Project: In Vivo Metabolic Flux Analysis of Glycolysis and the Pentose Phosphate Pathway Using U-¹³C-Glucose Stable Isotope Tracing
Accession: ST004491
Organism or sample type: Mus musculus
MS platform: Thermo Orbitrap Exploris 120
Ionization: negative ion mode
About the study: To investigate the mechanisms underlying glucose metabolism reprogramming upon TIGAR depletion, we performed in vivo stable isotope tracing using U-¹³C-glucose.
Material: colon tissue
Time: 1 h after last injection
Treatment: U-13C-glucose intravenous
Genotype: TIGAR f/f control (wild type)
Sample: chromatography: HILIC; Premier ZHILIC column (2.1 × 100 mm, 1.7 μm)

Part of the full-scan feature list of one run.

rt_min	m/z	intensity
0.55	257.1758	3.0e5
0.55	424.2470	2.8e5
0.55	592.3618	2.7e5
0.55	435.2517	2.6e5
0.55	88.0404	2.3e5
0.55	381.2645	2.0e5
0.55	453.2721	2.0e5
0.55	489.3223	1.3e6
0.55	383.2439	1.2e6
0.55	168.9894	7.8e5
0.55	369.2281	7.7e5
0.55	496.3044	4.0e5
0.55	870.5862	4.0e5
0.55	503.3379	3.9e5
0.55	550.3152	3.7e5
0.55	331.2491	2.9e5
0.55	931.5795	2.8e5
0.55	173.9908	2.5e5
0.55	668.3243	2.3e5
0.55	538.3147	2.3e5
0.55	444.2238	2.2e5
0.55	306.0766	1.8e5
0.56	405.2646	1.3e6
0.56	427.2621	9.5e5
0.56	201.0255	8.0e5
0.56	663.3182	7.6e5
0.56	457.2961	6.3e5
0.56	465.2856	6.2e5
0.56	576.3306	4.2e5
0.56	844.5708	3.5e5
0.56	473.2896	2.8e5
0.56	451.3056	2.3e5
0.56	491.2105	1.9e5
0.56	159.1027	1.8e5
0.56	621.3050	3.1e5
0.56	532.2986	2.0e5
0.57	599.3203	8.6e5
0.57	208.9761	4.3e5
0.57	489.2623	2.3e5
0.58	339.0543	2.5e5
0.59	116.9285	8.1e5
0.59	504.2634	2.9e5
0.59	437.2674	2.0e5
0.59	188.9862	8.9e5
0.59	190.0345	2.0e5
0.59	473.2816	1.8e5
0.60	112.9856	7.3e5
0.61	168.9894	5.9e5
0.61	696.3577	1.8e5
0.63	585.3519	2.4e5
0.65	491.2392	1.9e5
0.66	134.8947	9.3e5
0.70	241.0830	4.4e5
0.71	247.0282	3.3e5
0.72	239.0310	4.4e5
0.72	174.0230	4.3e5
0.72	171.1027	2.4e5
0.73	134.8947	6.3e5
0.73	302.0266	1.7e5
0.74	173.9866	1.8e5
0.74	116.9286	1.4e6
0.75	154.9474	4.8e5
0.77	129.0557	4.3e5
0.78	168.9893	5.6e5
0.78	228.1605	2.2e5
0.78	200.0135	4.7e5
0.78	194.9058	2.4e5
0.80	168.9894	5.5e5
0.80	182.0459	2.7e5
0.80	116.9286	1.5e6
0.81	606.3527	5.6e5
0.83	168.9893	5.6e5
0.84	85.0043	6.3e5
0.85	217.0176	4.4e5
0.85	168.9894	5.9e5
0.88	201.0255	1.1e6
0.88	227.0674	2.6e5
0.88	217.0354	1.8e5
0.89	116.9286	1.5e6
0.89	259.0459	3.9e5
0.89	146.9660	4.4e5
0.90	406.2680	2.4e5
0.90	203.0231	1.7e5
0.91	168.9894	5.5e5
0.91	526.3052	2.6e5
0.92	223.0360	1.3e6
0.92	405.2647	8.2e5
0.92	619.2889	4.1e5
0.92	149.0608	2.8e5
0.92	136.0040	1.9e5
0.93	311.2229	1.9e5
0.93	562.2553	3.1e5
0.94	522.2838	4.5e5
0.94	194.9058	3.7e5
0.94	233.0125	1.8e5
0.94	546.2816	3.7e5
0.95	116.9286	1.4e6
0.97	257.0779	1.8e5
0.98	154.9474	5.4e5
0.98	80.9652	3.6e5
1.00	208.0649	1.7e5
1.00	597.3047	2.8e5
1.00	196.9943	2.3e5
1.00	119.9761	1.7e5
1.01	172.9579	3.9e5
1.02	600.3236	2.6e5
1.04	203.0020	2.8e5
1.04	112.0517	4.3e5
1.05	146.9660	5.0e5
1.06	233.0125	8.6e5
1.07	369.2282	6.9e5
1.07	145.0870	3.0e5
1.08	134.8947	5.3e5
1.09	139.0765	2.1e5
1.10	146.9660	4.0e5
1.10	168.9894	5.1e5
1.10	80.9168	1.7e5
1.11	218.9969	2.0e5
1.11	175.0183	1.9e5
1.11	540.1758	1.8e5
1.12	366.0147	7.3e5
1.12	541.1719	7.2e5
1.12	675.3805	6.2e5
1.12	348.0800	3.6e5
1.12	135.0442	2.4e5
1.12	533.1863	5.3e5
1.12	329.0852	3.2e5
1.12	78.9189	2.1e5
1.13	116.9286	1.6e6
1.13	201.0255	1.5e6
1.13	676.3834	1.7e5
1.14	571.2888	4.2e5
1.14	408.1011	2.1e5
1.14	489.2835	5.1e5
1.14	134.8947	5.1e5
1.14	409.2868	3.3e5
1.14	492.2579	1.9e5
1.15	467.3015	8.2e5
1.15	505.2572	4.0e5
1.15	194.0128	3.2e5
1.17	141.0170	5.1e5
1.17	285.2072	1.7e5
1.17	146.9660	4.7e5
1.18	503.2683	4.3e5
1.19	549.2921	1.8e5
1.21	82.9541	8.0e5
1.21	84.9512	2.8e5
1.22	194.9059	3.8e5
1.23	217.0030	8.6e5
1.24	146.9660	5.6e5
1.25	254.9485	2.0e5
1.25	236.9923	4.3e5
1.27	153.0306	3.4e5
1.27	111.0200	1.0e6
1.27	168.9893	4.3e5
1.28	117.9287	2.1e5
1.28	423.0303	1.8e5
1.28	407.0559	2.9e5
1.29	140.0353	2.8e5
1.29	328.0399	2.7e5
1.29	531.0832	1.7e5
1.29	111.0200	1.3e6
1.29	110.0248	1.2e6
1.29	325.0529	8.0e5
1.29	325.0654	6.2e5
1.29	152.0353	6.2e5
1.29	85.0043	5.2e5
1.29	525.0877	3.4e5
1.29	158.9391	2.4e5
1.29	509.1138	2.3e5
1.29	324.9865	2.0e5
1.29	203.0866	2.0e5
1.29	344.0137	1.9e5
1.30	228.0514	1.2e6
1.30	487.1319	6.7e5
1.30	153.0306	5.2e5
1.30	203.0231	3.1e5
1.30	231.0614	2.9e5
1.30	80.9168	2.3e5
1.30	244.0599	2.0e5
1.30	177.0339	1.8e5
1.31	168.9894	4.3e5
1.31	417.0567	4.3e5
1.31	78.9189	2.2e5
1.31	245.0691	2.0e5
1.31	150.0231	6.1e5
1.31	401.0827	4.3e5
1.31	322.9885	1.9e5
1.31	342.9874	4.2e5
1.32	210.0078	8.5e5
1.32	379.1008	4.0e5
1.33	309.0257	1.0e6
1.33	197.0229	5.1e5
1.33	85.0043	4.3e5
1.33	136.0283	4.1e5
1.34	92.0254	7.7e5
1.34	218.0225	2.4e5
1.34	235.9827	2.4e5
1.34	369.0378	2.2e5
1.34	232.9993	3.1e5
